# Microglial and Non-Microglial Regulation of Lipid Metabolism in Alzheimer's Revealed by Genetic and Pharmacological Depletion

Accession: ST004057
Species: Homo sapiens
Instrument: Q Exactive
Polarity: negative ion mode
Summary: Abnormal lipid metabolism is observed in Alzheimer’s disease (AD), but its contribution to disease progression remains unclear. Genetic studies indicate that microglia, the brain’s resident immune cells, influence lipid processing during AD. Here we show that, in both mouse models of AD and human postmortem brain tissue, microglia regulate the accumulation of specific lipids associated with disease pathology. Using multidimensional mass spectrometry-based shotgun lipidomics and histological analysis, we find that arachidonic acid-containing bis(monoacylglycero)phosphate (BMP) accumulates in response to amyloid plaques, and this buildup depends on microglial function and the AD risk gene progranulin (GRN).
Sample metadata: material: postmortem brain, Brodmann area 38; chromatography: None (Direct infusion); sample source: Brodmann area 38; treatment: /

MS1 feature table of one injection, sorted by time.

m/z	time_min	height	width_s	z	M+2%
714.996	1.94	4.2e4	15	-	-
607.883	1.94	3.7e4	5	-	-
934.934	1.94	3.6e4	7	-	-
915.579	1.94	3.6e4	5	-	-
924.919	1.95	5.1e4	11	-	-
868.592	1.95	5.1e4	12	-	-
734.465	1.95	4.5e4	5	2	-
690.100	1.95	4.4e4	19	-	-
902.594	1.95	4.1e4	4	-	-
824.571	1.95	4.1e4	5	-	-
581.428	1.95	4.0e4	8	-	-
581.509	1.95	4.0e4	11	-	-
699.471	1.95	4.0e4	5	-	-
732.475	1.95	3.9e4	4	-	-
926.419	1.95	3.9e4	17	-	-
574.310	1.95	3.8e4	12	-	-
592.562	1.95	3.8e4	8	-	-
718.460	1.95	3.4e4	5	-	-
774.931	1.95	3.1e4	3	-	-
879.599	1.96	4.4e4	3	-	-
628.906	1.96	4.3e4	4	-	-
841.494	1.96	3.9e4	5	-	-
593.403	1.96	3.4e4	5	-	-
817.529	1.97	5.0e4	9	-	-
644.835	1.97	4.1e4	7	-	-
603.317	1.98	5.1e4	13	-	-
820.557	1.99	3.4e4	12	-	-
802.509	2.00	4.2e4	5	-	-
581.366	2.01	4.8e4	6	-	-
781.528	2.01	4.5e4	7	-	-
692.460	2.01	3.9e4	4	-	-
878.489	2.01	3.7e4	13	-	-
893.423	2.01	4.9e4	7	-	-
915.635	2.01	4.0e4	8	-	-
676.437	2.01	3.9e4	11	-	-
630.955	2.01	3.7e4	6	-	-
862.646	2.01	3.5e4	11	-	-
823.525	2.01	3.2e4	5	-	-
567.530	2.02	5.1e4	9	-	-
560.301	2.02	4.8e4	13	-	-
934.656	2.02	4.7e4	4	-	-
794.943	2.02	4.6e4	21	-	-
590.183	2.02	4.6e4	18	-	-
793.496	2.02	4.5e4	3	-	-
869.546	2.02	4.5e4	16	-	-
553.087	2.02	4.5e4	16	-	-
674.479	2.02	4.2e4	3	-	-
592.306	2.02	4.2e4	9	-	-
902.595	2.02	4.2e4	4	-	-
845.558	2.02	4.1e4	20	-	-
885.587	2.02	3.7e4	5	-	-
796.510	2.02	3.7e4	4	-	-
956.915	2.02	3.7e4	19	-	-
700.933	2.02	3.4e4	5	-	-
824.655	2.02	3.4e4	11	-	-
722.464	2.03	4.8e4	5	-	-
678.459	2.04	5.2e4	13	-	-
672.875	2.04	5.0e4	10	-	-
893.529	2.04	4.2e4	16	-	-
581.272	2.04	3.9e4	8	-	-
699.472	2.04	3.8e4	3	-	-
879.598	2.04	3.8e4	3	-	-
800.926	2.04	3.4e4	6	-	-
975.526	2.05	4.7e4	46	-	-
889.571	2.05	4.7e4	13	-	-
758.491	2.05	4.4e4	32	-	-
929.541	2.05	4.3e4	10	-	-
572.476	2.05	4.2e4	9	-	-
891.919	2.05	3.6e4	8	-	-
701.487	2.05	3.5e4	7	-	-
823.576	2.08	4.2e4	4	-	-
623.292	2.08	3.3e4	4	-	-
595.883	2.08	3.1e4	4	-	-
618.373	2.08	3.1e4	3	-	-
568.262	2.08	2.7e4	4	-	-
856.923	2.08	4.8e4	13	-	-
827.450	2.08	3.4e4	3	-	-
847.637	2.09	3.9e4	5	-	-
710.368	2.09	3.7e4	4	-	-
678.902	2.10	3.5e4	4	-	-
699.490	2.13	3.8e4	18	-	-
941.914	2.14	5.0e4	6	-	-
959.414	2.14	4.8e4	7	-	-
991.519	2.14	4.4e4	18	-	-
586.859	2.14	4.2e4	7	-	-
771.529	2.14	3.9e4	4	-	-
712.435	2.14	3.8e4	4	-	-
745.496	2.14	3.8e4	4	-	-
940.821	2.14	3.6e4	9	-	-
802.509	2.14	3.6e4	7	-	-
728.553	2.14	3.3e4	10	-	-
567.431	2.14	3.0e4	5	-	-
760.435	2.15	4.9e4	15	-	-
968.935	2.15	4.8e4	19	-	-
758.491	2.15	4.4e4	8	-	-
581.428	2.15	4.3e4	15	-	-
581.509	2.15	3.9e4	10	-	-
744.512	2.15	3.3e4	6	-	-
672.875	2.15	3.1e4	2	-	-
984.816	2.15	3.1e4	8	-	-
